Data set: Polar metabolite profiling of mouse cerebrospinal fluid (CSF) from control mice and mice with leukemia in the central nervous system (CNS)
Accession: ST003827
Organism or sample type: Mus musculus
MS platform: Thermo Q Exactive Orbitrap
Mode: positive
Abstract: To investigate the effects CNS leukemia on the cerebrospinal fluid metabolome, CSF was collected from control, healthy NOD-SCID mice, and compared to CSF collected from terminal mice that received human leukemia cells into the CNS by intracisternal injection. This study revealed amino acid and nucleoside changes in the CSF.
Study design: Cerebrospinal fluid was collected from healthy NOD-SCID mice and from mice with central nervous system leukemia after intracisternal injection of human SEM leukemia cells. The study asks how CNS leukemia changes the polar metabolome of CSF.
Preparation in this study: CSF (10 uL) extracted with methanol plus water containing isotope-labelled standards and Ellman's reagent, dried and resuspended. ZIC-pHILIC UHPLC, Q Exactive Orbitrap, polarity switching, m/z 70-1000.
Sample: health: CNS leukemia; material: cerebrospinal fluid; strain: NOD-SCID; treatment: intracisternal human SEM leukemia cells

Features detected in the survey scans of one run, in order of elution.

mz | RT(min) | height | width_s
74.094 | 0.21 | 7.1e5 | 13
85.076 | 0.29 | 1.3e6 | 6
98.071 | 0.29 | 6.3e5 | 6
119.081 | 0.29 | 4.5e5 | 7
128.118 | 0.29 | 1.1e5 | 19
235.912 | 0.36 | 1.0e5 | 53
146.980 | 0.44 | 1.3e6 | 98
118.086 | 0.49 | 2.4e6 | 7
160.181 | 0.49 | 2.5e5 | 62
149.013 | 0.54 | 2.2e5 | 43
302.164 | 0.54 | 9.7e4 | 66
118.086 | 0.59 | 2.3e6 | 6
300.168 | 0.59 | 2.6e5 | 63
113.071 | 0.71 | 4.8e5 | 85
145.985 | 0.71 | 1.4e5 | 96
233.914 | 0.71 | 1.1e5 | 51
154.990 | 0.76 | 1.5e5 | 21
156.076 | 0.76 | 1.4e5 | 67
127.061 | 0.76 | 9.4e4 | 53
98.071 | 0.84 | 3.6e5 | 6
73.076 | 0.84 | 2.5e5 | 24
117.066 | 0.84 | 1.9e5 | 15
137.082 | 0.84 | 1.6e5 | 16
139.098 | 0.84 | 1.1e5 | 16
136.062 | 0.86 | 4.6e5 | 104
272.137 | 0.89 | 2.2e5 | 74
132.149 | 0.91 | 1.1e5 | 80
130.159 | 0.94 | 1.9e6 | 19
114.091 | 0.94 | 5.7e5 | 56
88.076 | 1.31 | 1.0e6 | 16
130.159 | 1.34 | 1.6e6 | 29
74.114 | 1.37 | 1.4e5 | 16
154.990 | 1.56 | 2.3e5 | 7
98.071 | 1.56 | 2.0e5 | 8
137.082 | 1.56 | 1.8e5 | 8
88.076 | 1.58 | 9.5e5 | 24
74.080 | 1.61 | 1.5e5 | 29
463.781 | 1.64 | 6.0e5 | 13
309.523 | 1.64 | 4.6e5 | 10
491.795 | 1.64 | 3.9e5 | 13
328.199 | 1.64 | 3.5e5 | 11
484.787 | 1.67 | 1.2e6 | 14
628.193 | 1.67 | 1.0e6 | 13
357.213 | 1.67 | 9.8e5 | 11
702.211 | 1.67 | 8.6e5 | 13
379.208 | 1.67 | 8.5e5 | 10
776.230 | 1.67 | 7.0e5 | 13
441.787 | 1.67 | 5.1e5 | 13
294.860 | 1.67 | 4.5e5 | 10
850.248 | 1.67 | 4.5e5 | 16
441.769 | 1.67 | 3.6e5 | 11
480.156 | 1.67 | 2.7e5 | 8
582.206 | 1.67 | 2.2e5 | 8
275.513 | 1.67 | 1.2e5 | 6
420.763 | 1.67 | 1.2e5 | 7
554.174 | 1.69 | 8.3e5 | 10
323.527 | 1.69 | 7.4e5 | 13
371.100 | 1.69 | 6.6e5 | 11
463.129 | 1.69 | 4.5e5 | 11
851.249 | 1.69 | 4.2e5 | 13
924.268 | 1.69 | 3.5e5 | 14
223.063 | 1.69 | 3.1e5 | 10
391.761 | 1.69 | 2.9e5 | 13
508.187 | 1.69 | 1.9e5 | 6
610.182 | 1.69 | 1.6e5 | 8
190.071 | 1.69 | 1.3e5 | 6
322.193 | 1.72 | 1.6e6 | 13
468.973 | 1.72 | 5.2e5 | 8
393.306 | 1.72 | 4.8e5 | 11
464.283 | 1.72 | 4.0e5 | 19
412.765 | 1.72 | 3.7e5 | 10
297.081 | 1.72 | 3.5e5 | 8
434.274 | 1.72 | 2.3e5 | 14
445.119 | 1.72 | 2.0e5 | 10
804.261 | 1.72 | 1.9e5 | 8
386.732 | 1.72 | 1.7e5 | 8
599.389 | 1.75 | 1.8e6 | 11
119.085 | 1.75 | 1.7e6 | 6
118.065 | 1.75 | 1.6e6 | 5
430.242 | 1.75 | 8.9e5 | 16
699.404 | 1.75 | 8.0e5 | 13
416.242 | 1.75 | 7.5e5 | 11
193.138 | 1.75 | 7.5e5 | 8
399.250 | 1.75 | 6.5e5 | 13
362.758 | 1.75 | 5.1e5 | 14
643.378 | 1.75 | 4.9e5 | 14
468.388 | 1.75 | 3.9e5 | 13
925.268 | 1.75 | 3.5e5 | 13
584.754 | 1.75 | 3.4e5 | 6
506.331 | 1.75 | 3.1e5 | 11
456.330 | 1.75 | 2.7e5 | 6
389.111 | 1.75 | 2.2e5 | 8
868.550 | 1.75 | 2.0e5 | 8
344.225 | 1.75 | 1.9e5 | 8
442.270 | 1.75 | 1.8e5 | 14
730.242 | 1.75 | 1.7e5 | 10
498.099 | 1.77 | 2.3e6 | 16
465.342 | 1.77 | 1.8e6 | 13
564.242 | 1.77 | 1.5e6 | 14
105.033 | 1.77 | 1.3e6 | 6
340.260 | 1.77 | 1.0e6 | 13
785.307 | 1.77 | 8.2e5 | 13
437.311 | 1.77 | 7.7e5 | 13
312.229 | 1.77 | 7.6e5 | 14
393.312 | 1.77 | 6.6e5 | 14
98.984 | 1.77 | 5.5e5 | 11
421.346 | 1.77 | 4.8e5 | 11
421.292 | 1.77 | 4.6e5 | 6
211.109 | 1.77 | 4.5e5 | 14
563.245 | 1.77 | 4.3e5 | 11
278.185 | 1.77 | 4.2e5 | 14
406.242 | 1.77 | 4.2e5 | 14
514.296 | 1.77 | 4.1e5 | 13
291.192 | 1.77 | 3.9e5 | 13
477.379 | 1.77 | 3.8e5 | 11
335.009 | 1.77 | 3.5e5 | 10
478.300 | 1.77 | 3.2e5 | 11
512.414 | 1.77 | 2.6e5 | 6
472.339 | 1.77 | 2.4e5 | 6
393.250 | 1.77 | 2.1e5 | 8
112.336 | 1.77 | 1.9e5 | 8
488.358 | 1.77 | 1.7e5 | 8
768.535 | 1.80 | 2.1e6 | 9
474.232 | 1.80 | 1.5e6 | 14
343.198 | 1.80 | 1.3e6 | 14
392.253 | 1.80 | 1.2e6 | 13
530.071 | 1.80 | 1.2e6 | 14
473.263 | 1.80 | 1.0e6 | 13
485.269 | 1.80 | 8.7e5 | 11
434.311 | 1.80 | 7.3e5 | 9
494.937 | 1.80 | 6.6e5 | 11
409.280 | 1.80 | 6.5e5 | 13
536.211 | 1.80 | 5.9e5 | 11
505.410 | 1.80 | 5.4e5 | 13
796.567 | 1.80 | 5.4e5 | 10
234.077 | 1.80 | 5.2e5 | 16
336.724 | 1.80 | 4.0e5 | 14
759.012 | 1.80 | 3.9e5 | 8
885.322 | 1.80 | 3.9e5 | 8
599.352 | 1.80 | 2.8e5 | 11
372.200 | 1.80 | 2.7e5 | 10
277.179 | 1.80 | 2.4e5 | 14
334.185 | 1.80 | 2.4e5 | 11
470.366 | 1.80 | 2.3e5 | 10
120.065 | 1.82 | 1.2e6 | 19
866.038 | 1.82 | 1.2e6 | 11
275.112 | 1.82 | 1.1e6 | 13
406.999 | 1.82 | 8.4e5 | 9
425.009 | 1.82 | 7.8e5 | 9
446.216 | 1.82 | 6.6e5 | 9
441.207 | 1.82 | 5.8e5 | 11
304.174 | 1.82 | 5.8e5 | 9
135.080 | 1.82 | 5.7e5 | 13
449.306 | 1.82 | 4.9e5 | 13
438.971 | 1.82 | 4.8e5 | 11
178.122 | 1.82 | 4.1e5 | 79
518.274 | 1.82 | 4.0e5 | 11
159.065 | 1.82 | 3.7e5 | 9
751.510 | 1.82 | 3.0e5 | 8
291.252 | 1.82 | 2.3e5 | 8
397.200 | 1.82 | 2.2e5 | 10
534.268 | 1.82 | 2.2e5 | 6
105.033 | 1.85 | 2.1e6 | 9
382.294 | 1.85 | 1.3e6 | 9
281.137 | 1.85 | 1.2e6 | 14
458.233 | 1.85 | 9.8e5 | 13
437.192 | 1.85 | 7.5e5 | 9
299.161 | 1.85 | 6.8e5 | 8
302.170 | 1.85 | 5.6e5 | 8
376.174 | 1.85 | 4.8e5 | 9
321.241 | 1.85 | 4.0e5 | 9
378.968 | 1.85 | 3.7e5 | 9
295.189 | 1.85 | 3.5e5 | 6
298.200 | 1.85 | 3.5e5 | 8
322.294 | 1.85 | 3.4e5 | 8
293.173 | 1.85 | 3.3e5 | 10
449.991 | 1.85 | 3.2e5 | 6
457.237 | 1.85 | 3.0e5 | 8
120.089 | 1.85 | 2.3e5 | 9
358.294 | 1.85 | 1.7e5 | 6
319.226 | 1.88 | 1.3e6 | 8
474.248 | 1.88 | 1.2e6 | 13
434.083 | 1.88 | 1.0e6 | 8
448.232 | 1.88 | 8.7e5 | 9
290.170 | 1.88 | 8.6e5 | 9
398.240 | 1.88 | 7.8e5 | 9
773.491 | 1.88 | 7.0e5 | 13
327.007 | 1.88 | 6.8e5 | 11
343.699 | 1.88 | 5.6e5 | 11
429.190 | 1.88 | 5.2e5 | 9
149.065 | 1.88 | 5.0e5 | 8
218.138 | 1.88 | 4.9e5 | 8
374.203 | 1.88 | 4.9e5 | 8
395.035 | 1.88 | 4.8e5 | 6
348.201 | 1.88 | 4.6e5 | 13
396.273 | 1.88 | 4.2e5 | 8
171.138 | 1.88 | 4.0e5 | 9
384.295 | 1.88 | 3.9e5 | 6
499.337 | 1.88 | 3.8e5 | 8
456.982 | 1.88 | 3.7e5 | 8
396.294 | 1.88 | 3.3e5 | 14
476.263 | 1.90 | 2.3e6 | 8
228.195 | 1.90 | 1.9e6 | 8
308.104 | 1.90 | 1.6e6 | 8
164.078 | 1.90 | 1.1e6 | 14
337.104 | 1.90 | 8.2e5 | 11
228.232 | 1.90 | 8.2e5 | 9
254.174 | 1.90 | 6.4e5 | 9
269.138 | 1.90 | 6.1e5 | 6
284.221 | 1.90 | 6.1e5 | 5
364.196 | 1.90 | 5.9e5 | 6
101.059 | 1.90 | 5.5e5 | 6
244.226 | 1.90 | 4.4e5 | 6
284.184 | 1.90 | 4.1e5 | 6
407.260 | 1.90 | 4.0e5 | 8
192.138 | 1.93 | 2.2e6 | 6
191.164 | 1.93 | 1.4e6 | 8
363.091 | 1.93 | 9.8e5 | 6
549.976 | 1.93 | 9.3e5 | 11
571.958 | 1.93 | 9.0e5 | 6
158.154 | 1.93 | 7.9e5 | 8
202.118 | 1.93 | 7.9e5 | 6
289.149 | 1.93 | 6.5e5 | 6
205.158 | 1.93 | 5.1e5 | 9
274.110 | 1.96 | 1.6e6 | 8
213.098 | 1.96 | 1.1e6 | 11
113.059 | 1.96 | 8.7e5 | 8
372.222 | 1.96 | 6.3e5 | 6
348.063 | 1.98 | 2.1e6 | 13
378.987 | 1.98 | 2.1e6 | 9
154.023 | 2.01 | 2.2e6 | 13
298.100 | 2.01 | 1.8e6 | 8
520.331 | 2.01 | 1.7e6 | 11
674.324 | 2.01 | 1.4e6 | 8
360.200 | 2.04 | 2.2e6 | 8
167.045 | 2.04 | 1.8e6 | 25
239.999 | 2.06 | 2.1e6 | 16
365.300 | 2.06 | 1.7e6 | 10
564.358 | 2.06 | 9.3e5 | 11
101.038 | 2.06 | 7.1e5 | 14
238.062 | 2.09 | 2.1e6 | 17
167.007 | 2.09 | 2.1e6 | 19
153.070 | 2.09 | 1.8e6 | 21
154.077 | 2.09 | 1.3e6 | 21
137.015 | 2.09 | 1.2e6 | 18
237.996 | 2.11 | 2.2e6 | 13
238.054 | 2.11 | 1.8e6 | 13
91.697 | 2.11 | 1.0e6 | 22
256.100 | 2.14 | 1.3e6 | 8
143.085 | 2.14 | 1.2e6 | 21
172.088 | 2.14 | 1.1e6 | 13
191.043 | 2.17 | 2.1e6 | 21
305.104 | 2.17 | 1.7e6 | 14
305.156 | 2.17 | 1.2e6 | 13
572.259 | 2.19 | 1.1e6 | 11
251.084 | 2.22 | 1.7e6 | 13
138.994 | 2.22 | 1.5e6 | 26
372.098 | 2.25 | 2.3e6 | 22
339.109 | 2.25 | 2.3e6 | 37
208.069 | 2.25 | 1.8e6 | 19
221.169 | 2.25 | 1.5e6 | 13
312.099 | 2.25 | 1.3e6 | 18
204.138 | 2.25 | 1.2e6 | 14
179.026 | 2.25 | 9.8e5 | 14
224.099 | 2.27 | 2.3e6 | 11
151.086 | 2.27 | 2.0e6 | 11
141.010 | 2.27 | 2.0e6 | 21
227.078 | 2.27 | 1.4e6 | 10
170.096 | 2.27 | 9.4e5 | 14
341.106 | 2.27 | 9.1e5 | 13
272.185 | 2.27 | 8.2e5 | 13
222.031 | 2.30 | 1.9e6 | 14
248.083 | 2.30 | 1.8e6 | 21
209.063 | 2.30 | 1.1e6 | 21
219.094 | 2.33 | 1.9e6 | 18
679.271 | 2.33 | 1.8e6 | 18
242.093 | 2.33 | 1.3e6 | 18
224.175 | 2.33 | 1.2e6 | 13
221.199 | 2.33 | 1.1e6 | 19
212.149 | 2.33 | 9.2e5 | 19
153.102 | 2.33 | 9.1e5 | 18
279.089 | 2.33 | 8.6e5 | 29
223.995 | 2.33 | 8.6e5 | 11
224.029 | 2.33 | 6.7e5 | 6
342.109 | 2.35 | 1.9e6 | 19
596.360 | 2.35 | 1.3e6 | 6
270.088 | 2.35 | 1.2e6 | 10
441.213 | 2.38 | 2.1e6 | 16
589.186 | 2.38 | 1.0e6 | 18
223.071 | 2.38 | 9.0e5 | 16
221.023 | 2.41 | 1.4e6 | 18
142.077 | 2.41 | 1.2e6 | 21
321.116 | 2.41 | 1.1e6 | 18
680.274 | 2.41 | 8.2e5 | 11
111.044 | 2.41 | 6.4e5 | 8
243.072 | 2.41 | 6.2e5 | 13
399.093 | 2.41 | 6.2e5 | 13
85.040 | 2.41 | 5.4e5 | 27
191.081 | 2.41 | 4.5e5 | 27
221.125 | 2.43 | 2.0e6 | 18
153.028 | 2.43 | 1.7e6 | 16
211.069 | 2.43 | 1.6e6 | 19
139.086 | 2.43 | 1.6e6 | 19
477.190 | 2.43 | 1.5e6 | 16
221.128 | 2.43 | 9.8e5 | 14
516.008 | 2.43 | 8.4e5 | 26
479.186 | 2.43 | 7.1e5 | 14
201.098 | 2.43 | 6.4e5 | 18
244.091 | 2.43 | 5.4e5 | 14
332.148 | 2.43 | 4.5e5 | 19
249.086 | 2.46 | 1.4e6 | 22
241.076 | 2.46 | 1.3e6 | 13
228.096 | 2.46 | 1.1e6 | 16
414.138 | 2.46 | 9.5e5 | 8
141.070 | 2.46 | 8.6e5 | 22
117.070 | 2.46 | 6.6e5 | 18
191.062 | 2.46 | 6.1e5 | 19
164.053 | 2.46 | 4.5e5 | 18
221.021 | 2.49 | 9.6e5 | 16
469.180 | 2.49 | 7.1e5 | 11
125.107 | 2.49 | 6.0e5 | 14
199.096 | 2.49 | 5.4e5 | 16
106.065 | 2.49 | 4.3e5 | 18
294.108 | 2.49 | 4.2e5 | 13
199.071 | 2.49 | 3.4e5 | 29
157.133 | 2.49 | 3.3e5 | 61
168.078 | 2.51 | 2.3e6 | 14
97.076 | 2.51 | 1.7e6 | 16
413.125 | 2.51 | 1.5e6 | 13
340.144 | 2.51 | 1.4e6 | 10
193.078 | 2.51 | 9.4e5 | 8
124.076 | 2.51 | 9.3e5 | 14
198.057 | 2.51 | 6.9e5 | 16
222.095 | 2.51 | 6.8e5 | 14
181.026 | 2.51 | 6.5e5 | 13
216.123 | 2.51 | 6.3e5 | 11
214.107 | 2.54 | 2.1e6 | 16
169.133 | 2.54 | 6.9e5 | 18
167.138 | 2.54 | 6.3e5 | 13
271.055 | 2.54 | 6.3e5 | 16
135.055 | 2.54 | 5.5e5 | 21
472.195 | 2.54 | 4.5e5 | 14
206.092 | 2.54 | 3.5e5 | 54
120.068 | 2.57 | 1.5e6 | 16
238.195 | 2.57 | 5.6e5 | 18
172.133 | 2.59 | 1.6e6 | 34
169.085 | 2.59 | 7.0e5 | 18
276.195 | 2.59 | 3.3e5 | 91
95.024 | 2.59 | 2.4e5 | 8
279.097 | 2.62 | 1.9e6 | 26
323.086 | 2.62 | 1.8e6 | 46
283.029 | 2.62 | 1.4e6 | 27
157.072 | 2.62 | 1.3e6 | 26
340.113 | 2.62 | 9.4e5 | 16
273.130 | 2.62 | 9.0e5 | 27
148.087 | 2.62 | 8.6e5 | 11
395.063 | 2.62 | 7.8e5 | 22
295.092 | 2.62 | 7.4e5 | 30
169.072 | 2.62 | 6.0e5 | 26
392.286 | 2.62 | 5.8e5 | 18
175.086 | 2.62 | 3.8e5 | 16
251.112 | 2.62 | 2.8e5 | 6
220.082 | 2.62 | 2.7e5 | 11
380.224 | 2.62 | 2.7e5 | 18
437.046 | 2.62 | 2.6e5 | 11
112.076 | 2.62 | 2.5e5 | 19
277.081 | 2.62 | 2.3e5 | 18
252.105 | 2.65 | 1.1e6 | 27
189.098 | 2.65 | 9.2e5 | 21
242.085 | 2.65 | 8.6e5 | 5
89.060 | 2.65 | 7.7e5 | 16
227.055 | 2.65 | 7.6e5 | 13
253.191 | 2.65 | 4.7e5 | 16
123.040 | 2.65 | 4.5e5 | 58
193.097 | 2.65 | 2.6e5 | 26
275.105 | 2.65 | 2.6e5 | 6
127.050 | 2.67 | 1.5e6 | 14
116.016 | 2.67 | 1.4e6 | 11
127.039 | 2.67 | 7.2e5 | 18
113.034 | 2.67 | 4.2e5 | 10
222.039 | 2.67 | 4.0e5 | 46
367.078 | 2.67 | 4.0e5 | 37
476.996 | 2.67 | 3.9e5 | 14
272.112 | 2.67 | 3.2e5 | 16
251.122 | 2.67 | 3.2e5 | 26
168.123 | 2.70 | 2.4e6 | 18
449.347 | 2.70 | 1.1e6 | 48
256.073 | 2.70 | 8.7e5 | 32
219.108 | 2.70 | 8.4e5 | 21
155.118 | 2.70 | 8.3e5 | 21
110.060 | 2.70 | 8.1e5 | 18
114.066 | 2.70 | 7.8e5 | 22
196.154 | 2.70 | 6.3e5 | 16
183.113 | 2.70 | 5.6e5 | 34
399.170 | 2.70 | 4.0e5 | 32
197.128 | 2.70 | 3.9e5 | 19
314.106 | 2.70 | 3.0e5 | 13
159.149 | 2.70 | 2.8e5 | 84
271.114 | 2.70 | 2.8e5 | 18
289.129 | 2.70 | 2.5e5 | 16
